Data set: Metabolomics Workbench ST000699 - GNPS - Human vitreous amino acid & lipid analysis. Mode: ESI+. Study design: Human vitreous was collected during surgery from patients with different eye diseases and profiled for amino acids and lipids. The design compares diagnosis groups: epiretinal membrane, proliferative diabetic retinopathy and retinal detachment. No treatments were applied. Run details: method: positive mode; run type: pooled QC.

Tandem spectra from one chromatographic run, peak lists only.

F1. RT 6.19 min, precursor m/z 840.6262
{"ions": [[184.074, 10], [782.564, 100], [840.621, 16]]}

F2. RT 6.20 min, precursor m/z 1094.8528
{"ions": [[703.451, 11], [704.459, 22], [736.563, 5], [736.579, 2], [739.575, 2], [740.572, 5], [780.546, 1], [780.591, 2], [828.085, 1], [879.531, 1], [1032.581, 1], [1053.438, 1], [1074.062, 1], [1091.279, 1], [1091.338, 2], [1093.259, 1], [1094.853, 100]]}

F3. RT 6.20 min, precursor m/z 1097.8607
{"ions": [[556.506, 4], [680.503, 12], [739.570, 100], [740.594, 2], [1097.865, 48]]}

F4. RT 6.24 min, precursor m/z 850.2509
{"ions": [[221.084, 1], [223.064, 3], [266.998, 2], [281.052, 7], [285.010, 1], [297.084, 3], [299.061, 2], [341.018, 8], [355.070, 35], [359.026, 1], [371.101, 29], [415.035, 2], [429.089, 14], [445.120, 17], [463.127, 1], [503.108, 6], [519.138, 3], [577.126, 2], [593.153, 1], [815.214, 14], [850.247, 100]]}

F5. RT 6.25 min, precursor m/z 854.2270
{"ions": [[223.065, 15], [281.051, 17], [283.049, 20], [343.013, 21], [355.073, 54], [356.070, 38], [357.070, 100], [358.066, 30], [359.065, 19], [371.095, 22], [372.100, 28], [373.101, 57], [374.102, 34], [375.101, 28], [431.088, 33], [432.087, 25], [445.127, 16], [446.118, 22], [447.114, 39], [448.122, 24], [449.120, 24], [819.202, 92]]}

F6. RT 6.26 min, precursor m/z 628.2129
{"ions": [[223.064, 11], [225.060, 12], [267.998, 6], [268.995, 7], [281.053, 12], [282.050, 5], [283.041, 5], [283.055, 5], [297.083, 5], [341.017, 8], [343.022, 9], [355.068, 24], [356.063, 8], [357.066, 39], [371.100, 22], [372.106, 22], [373.100, 52], [431.075, 8], [445.111, 5], [446.128, 7], [447.114, 25], [628.213, 100]]}

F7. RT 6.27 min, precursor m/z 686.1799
{"ions": [[207.035, 2], [223.063, 12], [225.046, 3], [266.995, 6], [281.050, 18], [285.006, 2], [297.084, 12], [299.058, 4], [341.016, 6], [342.011, 2], [355.069, 44], [371.101, 30], [373.079, 4], [400.977, 2], [400.992, 2], [429.086, 19], [475.007, 2], [505.076, 2], [563.067, 3], [579.096, 5], [579.118, 2], [686.183, 100]]}

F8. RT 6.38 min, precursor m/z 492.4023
{"ions": [[102.129, 100], [251.048, 8], [307.113, 11], [330.278, 6], [341.304, 15], [363.166, 39], [419.228, 7], [419.238, 11], [473.733, 5], [475.172, 28], [475.303, 36], [492.403, 57]]}

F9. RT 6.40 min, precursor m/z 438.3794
{"ions": [[85.104, 2], [88.112, 5], [89.061, 17], [133.088, 24], [173.043, 13], [221.144, 5], [239.151, 100], [256.975, 10], [257.966, 6], [378.272, 15], [397.288, 16], [421.313, 10], [421.351, 62], [421.394, 12], [438.373, 81]]}

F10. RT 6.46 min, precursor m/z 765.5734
{"ions": [[579.531, 25], [580.538, 100]]}

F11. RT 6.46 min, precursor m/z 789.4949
{"ions": [[146.976, 1], [184.072, 3], [327.272, 1], [327.288, 1], [445.209, 2], [463.212, 2], [537.236, 1], [604.558, 1], [606.516, 1], [729.482, 4], [730.479, 15], [730.526, 1], [731.583, 3], [731.604, 5], [731.645, 1], [733.483, 3], [789.494, 100]]}

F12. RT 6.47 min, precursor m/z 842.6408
{"ions": [[59.064, 10], [184.076, 16], [784.581, 100], [842.641, 31]]}

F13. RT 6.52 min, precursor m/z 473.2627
{"ions": [[59.063, 26], [59.076, 4], [83.062, 3], [301.139, 2], [413.260, 4], [413.271, 14], [414.265, 24], [473.264, 100]]}

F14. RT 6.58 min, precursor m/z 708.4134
{"ions": [[88.114, 6], [667.237, 100], [708.414, 41]]}

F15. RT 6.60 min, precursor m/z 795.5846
{"ions": [[184.073, 7], [579.532, 100], [778.557, 17]]}

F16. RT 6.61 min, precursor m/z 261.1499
{"ions": [[98.976, 100], [99.978, 86], [113.059, 15], [116.986, 19], [134.099, 4], [140.001, 35], [141.003, 4], [158.994, 37], [159.032, 20], [159.998, 30], [160.021, 13], [160.033, 4], [177.012, 5], [178.014, 14], [201.031, 15], [201.057, 20], [220.059, 21]]}

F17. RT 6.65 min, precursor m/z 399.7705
{"ions": [[55.067, 5], [163.016, 4], [199.070, 21], [295.194, 12], [321.209, 100], [321.230, 8], [339.212, 9]]}

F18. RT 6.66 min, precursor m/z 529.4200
{"ions": [[59.063, 85], [139.046, 3], [220.214, 16], [529.419, 100]]}

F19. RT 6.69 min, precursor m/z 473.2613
{"ions": [[59.063, 35], [83.063, 4], [301.137, 4], [413.264, 33], [414.266, 15], [473.263, 100]]}

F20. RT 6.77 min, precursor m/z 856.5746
{"ions": [[580.538, 1], [651.538, 2], [673.518, 10], [761.492, 1], [791.559, 1], [794.346, 1], [797.465, 1], [797.513, 12], [856.582, 100]]}

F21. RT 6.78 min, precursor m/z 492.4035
{"ions": [[102.128, 100], [251.045, 4], [307.109, 10], [363.171, 16], [369.012, 3], [383.036, 6], [419.233, 7], [419.257, 2], [475.298, 18], [492.403, 27]]}

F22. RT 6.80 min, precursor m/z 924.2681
{"ions": [[221.083, 1], [223.064, 2], [266.998, 2], [281.052, 5], [297.084, 2], [299.059, 1], [341.017, 6], [355.069, 24], [359.026, 1], [371.101, 23], [415.036, 1], [429.089, 18], [445.119, 14], [463.127, 1], [503.106, 3], [519.140, 3], [577.130, 1], [651.138, 1], [667.175, 1], [889.231, 11], [921.303, 1], [924.267, 100]]}

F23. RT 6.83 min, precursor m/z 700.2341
{"ions": [[147.066, 4], [207.033, 3], [221.085, 13], [223.065, 5], [267.002, 9], [281.052, 24], [297.081, 7], [326.971, 3], [341.018, 13], [355.071, 70], [371.100, 57], [373.090, 3], [400.986, 17], [415.035, 18], [429.089, 15], [445.120, 20], [489.058, 15], [503.103, 6], [519.133, 8], [577.127, 22], [593.158, 87], [700.237, 100]]}

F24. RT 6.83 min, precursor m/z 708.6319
{"ions": [[88.113, 18], [89.063, 1], [102.129, 1], [133.085, 5], [177.113, 1], [221.152, 2], [327.205, 9], [414.283, 1], [593.524, 3], [637.598, 2], [663.448, 1], [667.225, 1], [708.635, 100]]}

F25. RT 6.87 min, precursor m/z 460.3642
{"ions": [[57.072, 7], [69.050, 4], [71.051, 4], [71.086, 4], [99.085, 2], [109.106, 7], [127.111, 14], [271.191, 47], [299.186, 6], [299.220, 100], [327.254, 44], [355.281, 50], [363.295, 3], [363.303, 8], [415.212, 10], [425.375, 3], [443.268, 5], [460.360, 71]]}

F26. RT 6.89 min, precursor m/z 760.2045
{"ions": [[207.030, 2], [209.018, 1], [223.063, 7], [267.006, 7], [281.053, 14], [297.082, 3], [299.055, 1], [341.011, 2], [341.026, 1], [355.073, 38], [371.100, 33], [429.090, 14], [445.111, 6], [447.116, 1], [505.080, 2], [637.103, 3], [655.774, 2], [760.197, 100]]}

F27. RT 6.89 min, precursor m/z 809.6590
{"ions": [[146.978, 3], [184.073, 100], [452.228, 6], [625.519, 14], [626.524, 68], [626.549, 7], [721.483, 18], [722.471, 11], [750.508, 43], [807.030, 35]]}

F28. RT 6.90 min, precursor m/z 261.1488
{"ions": [[56.967, 9], [98.976, 100], [99.981, 27], [113.062, 7], [116.985, 4], [140.004, 5], [141.004, 13], [158.015, 9], [159.005, 48], [159.032, 27], [160.001, 20], [160.014, 11], [160.038, 24], [177.010, 9], [178.012, 9]]}

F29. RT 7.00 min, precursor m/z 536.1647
{"ions": [[73.048, 3], [147.064, 8], [149.044, 6], [207.029, 2], [221.084, 7], [223.067, 2], [265.019, 5], [281.051, 85], [299.062, 15], [326.963, 14], [341.013, 12], [359.036, 2], [415.035, 25], [503.109, 39], [519.137, 27], [536.166, 100]]}

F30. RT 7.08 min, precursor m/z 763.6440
{"ions": [[86.098, 2], [125.000, 5], [184.073, 100], [185.076, 41], [511.358, 3], [761.149, 13]]}

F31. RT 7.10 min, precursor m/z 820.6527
{"ions": [[184.073, 12], [762.599, 100], [820.651, 17]]}

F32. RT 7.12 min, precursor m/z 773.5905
{"ions": [[184.073, 18], [492.340, 3], [579.534, 3], [601.517, 8], [725.509, 12], [762.597, 100], [763.595, 2]]}

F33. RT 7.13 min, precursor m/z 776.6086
{"ions": [[198.089, 17], [385.273, 27], [392.291, 11], [508.288, 3], [574.533, 1], [579.526, 2], [635.532, 6], [635.568, 4], [672.456, 1], [672.485, 3], [725.498, 1], [768.568, 1], [768.615, 3], [776.616, 100]]}

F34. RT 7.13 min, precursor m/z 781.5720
{"ions": [[230.245, 2], [492.265, 1], [492.349, 19], [492.392, 1], [536.543, 1], [579.529, 3], [579.543, 3], [598.560, 4], [646.444, 8], [722.544, 5], [722.578, 1], [764.565, 1], [781.577, 100]]}

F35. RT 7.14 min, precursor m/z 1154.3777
{"ions": [[184.064, 3], [184.075, 4], [601.526, 5], [601.563, 5], [602.540, 12], [760.652, 4], [762.600, 83], [763.609, 59], [763.653, 7], [764.594, 5], [784.581, 100], [784.629, 4], [785.590, 4], [1094.252, 2], [1154.388, 69]]}

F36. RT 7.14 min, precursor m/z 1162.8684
{"ions": [[59.063, 7], [534.521, 3], [552.530, 3], [610.588, 100], [611.592, 99], [762.601, 2], [1162.872, 34]]}

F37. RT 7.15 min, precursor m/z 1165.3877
{"ions": [[59.064, 7], [534.535, 11], [535.526, 3], [552.538, 6], [553.549, 3], [610.585, 35], [611.591, 82], [612.596, 100], [613.420, 3], [613.595, 46], [784.557, 3], [784.578, 24], [1165.381, 30]]}

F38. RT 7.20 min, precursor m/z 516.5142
{"ions": [[127.112, 6], [155.143, 3], [264.268, 9], [327.255, 56], [355.286, 100], [516.516, 5]]}

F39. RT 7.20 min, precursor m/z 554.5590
{"ions": [[252.266, 3], [253.273, 4], [264.268, 26], [265.272, 41], [266.275, 25], [282.280, 3], [283.283, 6], [284.288, 4], [518.520, 9], [534.523, 3], [536.531, 100]]}

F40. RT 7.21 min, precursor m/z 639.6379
{"ions": [[88.113, 55], [223.054, 1], [264.268, 10], [282.285, 3], [335.177, 1], [336.182, 1], [486.116, 1], [510.197, 3], [510.288, 4], [516.516, 2], [534.519, 28], [552.533, 10], [566.260, 4], [566.349, 3], [575.529, 1], [622.313, 23], [622.411, 11], [639.635, 100]]}

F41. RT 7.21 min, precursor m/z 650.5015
{"ions": [[334.241, 25], [352.244, 12], [352.262, 3], [534.520, 2], [572.475, 3], [632.527, 1], [650.503, 100]]}

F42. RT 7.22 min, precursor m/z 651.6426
{"ions": [[252.268, 4], [261.110, 4], [264.267, 34], [270.284, 3], [282.277, 3], [334.258, 5], [335.247, 2], [352.262, 3], [353.252, 4], [394.271, 2], [516.513, 12], [534.521, 100], [552.533, 34], [552.584, 3], [573.470, 3], [651.639, 21]]}

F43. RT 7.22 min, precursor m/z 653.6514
{"ions": [[59.062, 4], [102.129, 54], [265.266, 6], [534.509, 2], [534.533, 27], [535.537, 13], [536.519, 6], [536.545, 17], [552.532, 6], [553.568, 2], [554.529, 11], [653.657, 100]]}

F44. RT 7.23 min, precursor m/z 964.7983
{"ions": [[413.265, 18], [574.516, 100], [579.535, 3], [964.792, 46]]}

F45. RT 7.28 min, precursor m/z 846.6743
{"ions": [[184.074, 11], [579.538, 3], [742.516, 5], [743.420, 2], [758.497, 2], [760.538, 3], [764.515, 14], [764.557, 2], [786.475, 3], [786.598, 4], [788.615, 100], [824.498, 2], [829.505, 3]]}

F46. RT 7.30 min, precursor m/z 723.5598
{"ions": [[580.537, 24], [581.541, 24], [582.543, 100], [723.560, 84]]}

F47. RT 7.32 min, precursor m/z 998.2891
{"ions": [[223.063, 1], [225.038, 1], [266.998, 1], [281.049, 4], [297.079, 1], [299.065, 1], [341.016, 4], [355.068, 15], [359.022, 1], [371.100, 17], [429.089, 12], [445.120, 12], [503.108, 6], [519.138, 2], [593.165, 1], [667.180, 1], [725.155, 1], [741.223, 1], [947.225, 1], [963.250, 11], [998.285, 100]]}

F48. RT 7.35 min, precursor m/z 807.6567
{"ions": [[443.027, 5], [579.533, 100], [579.586, 2], [696.325, 5], [712.334, 5], [720.552, 47], [748.555, 8], [772.453, 10], [807.647, 83]]}

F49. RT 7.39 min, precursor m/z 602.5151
{"ions": [[88.113, 100], [217.126, 11], [441.379, 5], [483.364, 7], [537.236, 7], [550.613, 17], [570.354, 5], [585.330, 10], [602.514, 99]]}

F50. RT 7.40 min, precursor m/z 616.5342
{"ions": [[102.128, 64], [268.991, 8], [283.002, 5], [283.022, 10], [297.029, 10], [301.018, 5], [311.075, 6], [431.273, 7], [457.300, 6], [487.331, 37], [497.388, 12], [497.403, 5], [543.391, 50], [551.317, 17], [556.244, 5], [565.337, 19], [565.353, 14], [581.370, 65], [599.403, 22], [599.430, 8], [599.456, 100], [616.528, 81]]}

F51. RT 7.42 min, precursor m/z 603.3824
{"ions": [[88.112, 100], [89.120, 17], [279.118, 46], [521.384, 59]]}

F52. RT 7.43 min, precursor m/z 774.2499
{"ions": [[184.071, 3], [207.034, 1], [221.083, 1], [223.062, 3], [267.000, 5], [281.050, 8], [285.009, 1], [297.083, 5], [299.061, 1], [341.019, 11], [355.070, 42], [359.032, 2], [371.101, 48], [415.039, 1], [429.088, 15], [445.119, 27], [503.105, 2], [519.141, 5], [774.253, 100]]}

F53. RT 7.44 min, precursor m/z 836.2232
{"ions": [[223.063, 3], [281.054, 3], [283.045, 2], [297.093, 2], [341.018, 2], [355.068, 15], [356.078, 8], [357.070, 12], [371.082, 1], [371.103, 8], [372.104, 7], [373.100, 10], [429.096, 4], [430.087, 4], [431.065, 1], [431.092, 4], [445.111, 1], [445.130, 1], [446.126, 2], [447.112, 5], [449.100, 2], [836.215, 100]]}

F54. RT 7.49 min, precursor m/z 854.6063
{"ions": [[219.174, 100], [233.187, 3], [391.292, 5], [447.348, 5], [579.533, 8], [758.495, 3], [784.496, 3], [784.532, 25], [794.489, 3], [798.539, 17], [837.622, 3], [854.599, 82]]}

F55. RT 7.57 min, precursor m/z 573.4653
{"ions": [[59.063, 70], [155.144, 5], [156.147, 4], [182.190, 3], [183.193, 2], [327.256, 6], [328.251, 4], [355.286, 17], [356.289, 27], [383.316, 50], [384.319, 100], [411.343, 15], [412.350, 39], [440.386, 3], [471.187, 2], [513.226, 4], [538.484, 3], [556.418, 5], [571.624, 4]]}

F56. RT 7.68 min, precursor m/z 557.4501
{"ions": [[59.064, 26], [167.080, 4], [413.259, 7], [415.271, 5], [430.101, 9], [496.969, 9], [540.445, 23], [557.447, 100]]}

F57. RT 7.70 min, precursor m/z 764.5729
{"ions": [[102.129, 20], [579.534, 20], [762.109, 1], [764.570, 100]]}

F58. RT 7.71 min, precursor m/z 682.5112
{"ions": [[496.268, 7], [497.268, 10], [552.329, 7], [553.332, 14], [608.390, 6], [609.394, 24], [664.453, 4], [665.457, 100]]}

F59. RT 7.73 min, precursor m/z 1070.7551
{"ions": [[551.328, 2], [607.388, 10], [663.450, 100], [680.478, 25], [1070.742, 10]]}

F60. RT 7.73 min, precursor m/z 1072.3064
{"ions": [[221.087, 1], [266.994, 1], [281.052, 2], [297.083, 1], [299.063, 1], [341.018, 3], [355.070, 13], [359.026, 1], [371.101, 12], [415.034, 2], [429.089, 9], [445.117, 10], [503.103, 4], [519.136, 2], [577.121, 2], [663.462, 2], [664.455, 3], [681.454, 1], [799.199, 1], [1021.242, 1], [1037.264, 11], [1072.301, 100]]}

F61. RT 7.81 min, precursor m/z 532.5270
{"ions": [[55.021, 3], [89.006, 3], [89.061, 4], [115.022, 4], [143.016, 34], [151.097, 25], [161.027, 4], [327.253, 3], [329.214, 40], [333.301, 3], [347.224, 3], [371.243, 6], [515.413, 100], [532.529, 42]]}

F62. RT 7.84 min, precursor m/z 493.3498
{"ions": [[60.085, 1], [102.128, 29], [103.133, 9], [127.112, 3], [327.256, 10], [349.225, 1], [349.245, 2], [363.180, 1], [364.177, 2], [476.295, 6], [493.348, 100]]}

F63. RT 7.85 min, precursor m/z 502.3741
{"ions": [[88.114, 22], [127.111, 14], [141.090, 6], [229.139, 12], [229.177, 6], [257.246, 6], [313.239, 27], [327.252, 89], [340.196, 14], [341.195, 11], [341.236, 74], [341.259, 34], [341.275, 25], [355.282, 61], [355.319, 4], [467.407, 37], [502.371, 100]]}
